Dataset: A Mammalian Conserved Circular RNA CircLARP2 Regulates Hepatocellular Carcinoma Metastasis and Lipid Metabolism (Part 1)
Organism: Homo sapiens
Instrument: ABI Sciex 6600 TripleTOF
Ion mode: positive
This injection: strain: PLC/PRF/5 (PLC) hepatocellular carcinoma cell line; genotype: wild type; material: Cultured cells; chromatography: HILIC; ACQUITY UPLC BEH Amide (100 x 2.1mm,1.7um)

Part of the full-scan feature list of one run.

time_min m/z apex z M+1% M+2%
7.04 824.371 2.8e3 - - -
7.04 511.151 2.6e3 - - -
7.05 605.308 9.4e3 2 73 -
7.05 652.079 6.7e3 1 25 -
7.05 495.178 5.8e3 - - -
7.05 674.657 3.9e3 - - -
7.05 262.150 3.5e3 - - -
7.05 717.866 2.8e3 2 70 -
7.06 246.155 7.8e3 1 17 -
7.06 187.071 7.7e3 - - -
7.06 298.100 2.3e3 - - -
7.08 359.202 3.8e3 1 30 -
7.08 999.991 2.8e3 2 120 -
7.08 531.194 2.6e3 - - -
7.08 346.169 2.3e3 - - -
7.09 130.049 1.8e4 1 7 -
7.09 188.055 1.4e4 1 8 -
7.09 361.170 7.9e3 - - -
7.09 243.036 6.9e3 - - -
7.09 667.330 6.7e3 3 70 -
7.09 142.048 5.4e3 - - -
7.09 373.219 4.1e3 - - -
7.09 76.038 3.7e3 - - -
7.09 152.032 2.5e3 - - -
7.10 295.096 1.4e4 - - -
7.10 546.199 5.5e3 1 28 -
7.10 333.050 3.2e3 - - -
7.10 674.992 2.6e3 3 87 -
7.12 329.191 5.9e3 1 22 -
7.12 317.076 5.2e3 - - -
7.12 374.217 2.4e3 - - -
7.12 399.184 2.3e3 - - -
7.13 295.093 1.3e4 - - -
7.13 575.214 9.5e3 - - -
7.13 303.175 2.3e3 - - -
7.15 556.313 2.2e3 1 32 -
7.16 502.171 5.5e3 - - -
7.16 403.191 4.1e3 - - -
7.16 931.445 4.1e3 1 48 -
7.16 391.181 4.1e3 - - -
7.16 518.147 2.2e3 - - -
7.17 219.095 5.5e3 - - -
7.17 429.155 5.5e3 - - -
7.17 412.112 4.9e3 - - -
7.17 645.347 3.8e3 2 70 -
7.17 582.245 3.0e3 - - -
7.17 261.155 2.9e3 - - -
7.17 560.074 2.6e3 - - -
7.17 361.205 2.3e3 - - -
7.19 267.023 2.0e4 1 7 -
7.19 472.162 1.5e4 1 19 -
7.19 213.015 8.3e3 - - -
7.19 479.245 7.8e3 - - -
7.19 284.085 7.2e3 - - -
7.19 488.137 5.3e3 - - -
7.19 232.138 3.1e3 - - -
7.19 407.173 2.5e3 - - -
7.19 217.083 2.5e3 - - -
7.19 445.131 2.4e3 - - -
7.19 342.165 2.2e3 - - -
7.20 336.006 1.0e4 1 11 20
7.20 433.202 9.8e3 - - -
7.20 479.241 7.3e3 - - -
7.20 289.004 4.1e3 - - -
7.20 355.153 2.6e3 - - -
7.20 686.339 2.2e3 3 68 -
7.22 318.174 6.6e3 1 22 -
7.22 307.099 5.0e3 - - -
7.22 323.073 4.1e3 - - -
7.22 901.519 3.7e3 1 49 -
7.22 375.220 2.4e3 - - -
7.23 245.042 3.6e3 - - -
7.23 358.121 3.4e3 - - -
7.23 232.141 3.4e3 - - -
7.23 218.147 2.7e3 - - -
7.23 262.148 2.5e3 - - -
7.23 752.314 2.3e3 - - -
7.24 285.118 1.8e4 - - -
7.24 810.130 4.6e3 1 36 -
7.24 586.029 3.8e3 - - -
7.24 358.205 3.1e3 - - -
7.24 368.154 3.0e3 - - -
7.24 472.275 2.9e3 - - -
7.24 405.566 2.9e3 - - -
7.26 355.072 1.3e4 - - -
7.26 276.118 9.4e3 - - -
7.26 505.233 7.5e3 1 20 -
7.26 221.076 5.9e3 - - -
7.26 827.387 5.0e3 1 43 -
7.26 558.150 4.7e3 - - -
7.26 259.116 4.6e3 - - -
7.26 580.019 4.0e3 - - -
7.26 546.034 3.7e3 - - -
7.26 267.108 3.5e3 - - -
7.26 516.316 3.2e3 - - -
7.26 808.052 2.6e3 3 168 -
7.26 389.165 2.5e3 - - -
7.26 449.233 2.4e3 - - -
7.26 373.173 2.3e3 - - -
7.26 331.198 2.2e3 - - -
7.27 686.094 1.3e4 1 29 -
7.27 250.093 1.3e4 - - -
7.27 365.135 4.3e3 1 37 -
7.27 451.269 4.1e3 - - -
7.27 638.087 4.0e3 - - -
7.27 296.117 3.7e3 - - -
7.27 446.105 2.8e3 - - -
7.27 288.117 2.5e3 - - -
7.28 235.091 1.1e4 1 10 -
7.28 444.088 8.0e3 1 30 -
7.28 343.232 7.0e3 - - -
7.28 329.142 6.9e3 1 17 -
7.28 336.139 5.4e3 1 22 -
7.28 488.275 5.2e3 - - -
7.28 807.395 5.2e3 - - -
7.28 662.046 3.9e3 - - -
7.28 282.116 3.8e3 - - -
7.28 286.121 3.0e3 - - -
7.28 292.101 3.0e3 - - -
7.28 517.315 2.4e3 - - -
7.29 248.086 1.2e4 - - -
7.29 375.186 1.1e4 1 27 -
7.29 133.059 7.3e3 - - -
7.29 801.439 6.7e3 1 42 -
7.29 258.663 5.2e3 2 43 -
7.29 359.153 3.9e3 - - -
7.29 132.078 3.9e3 - - -
7.29 286.660 3.8e3 - - -
7.29 401.229 3.3e3 - - -
7.29 305.145 2.3e3 - - -
7.29 807.714 2.2e3 - - -
7.30 339.140 1.3e4 - - -
7.30 405.197 1.1e4 - - -
7.30 263.103 4.0e3 - - -
7.30 290.099 3.2e3 - - -
7.30 284.079 3.1e3 - - -
7.30 385.170 3.0e3 1 26 -
7.30 511.051 2.4e3 - - -
7.30 250.056 2.3e3 - - -
7.31 529.058 7.3e3 1 31 -
7.31 303.135 6.3e3 1 22 -
7.31 611.245 5.4e3 - - -
7.31 222.096 4.9e3 - - -
7.31 245.077 3.8e3 - - -
7.31 1068.116 2.8e3 1 41 -
7.31 361.174 2.6e3 - - -
7.31 1034.063 2.5e3 1 39 -
7.33 244.090 6.3e3 - - -
7.33 572.064 5.8e3 1 19 -
7.33 357.053 2.7e3 - - -
7.34 1012.088 1.4e4 1 33 -
7.34 109.027 1.0e4 - - -
7.34 261.036 9.4e3 - - -
7.34 811.164 7.1e3 1 30 14
7.34 307.033 5.6e3 - - -
7.34 646.039 5.1e3 - - -
7.34 325.041 5.1e3 - - -
7.34 292.980 4.9e3 - - -
7.34 538.148 4.8e3 1 23 -
7.34 826.037 4.6e3 1 29 -
7.34 300.107 3.2e3 1 21 -
7.34 81.033 3.0e3 - - -
7.34 203.459 3.0e3 - - -
7.34 140.069 2.8e3 - - -
7.34 185.504 2.6e3 - - -
7.34 122.060 2.4e3 - - -
7.35 98.059 1.5e4 1 8 -
7.35 97.028 1.3e4 1 6 -
7.35 830.989 1.2e4 1 21 -
7.35 150.055 8.4e3 - - -
7.35 84.043 7.1e3 - - -
7.35 203.047 5.7e3 - - -
7.35 389.154 4.8e3 - - -
7.35 274.969 4.3e3 - - -
7.36 127.038 1.2e4 - - -
7.36 108.044 8.9e3 - - -
7.36 80.049 4.2e3 - - -
7.37 249.052 1.7e4 - - -
7.37 610.243 1.2e4 - - -
7.37 338.338 5.9e3 - - -
7.37 442.962 5.3e3 - - -
7.37 420.159 3.1e3 1 36 -
7.37 60.044 2.9e3 - - -
7.37 472.201 2.3e3 - - -
7.38 292.112 4.2e3 - - -
7.38 149.023 3.4e3 - - -
7.38 852.972 3.4e3 - - -
7.38 250.040 2.7e3 - - -
7.39 339.137 6.7e3 - - -
7.39 310.112 2.6e3 - - -
7.41 378.070 1.1e4 - - -
7.41 360.059 1.0e4 - - -
7.41 264.039 7.4e3 - - -
7.41 483.072 6.9e3 2 43 -
7.41 245.060 6.3e3 - - -
7.41 652.049 5.5e3 - - -
7.41 425.201 4.7e3 1 25 -
7.41 333.138 4.2e3 - - -
7.41 501.244 3.4e3 - - -
7.41 452.185 3.3e3 - - -
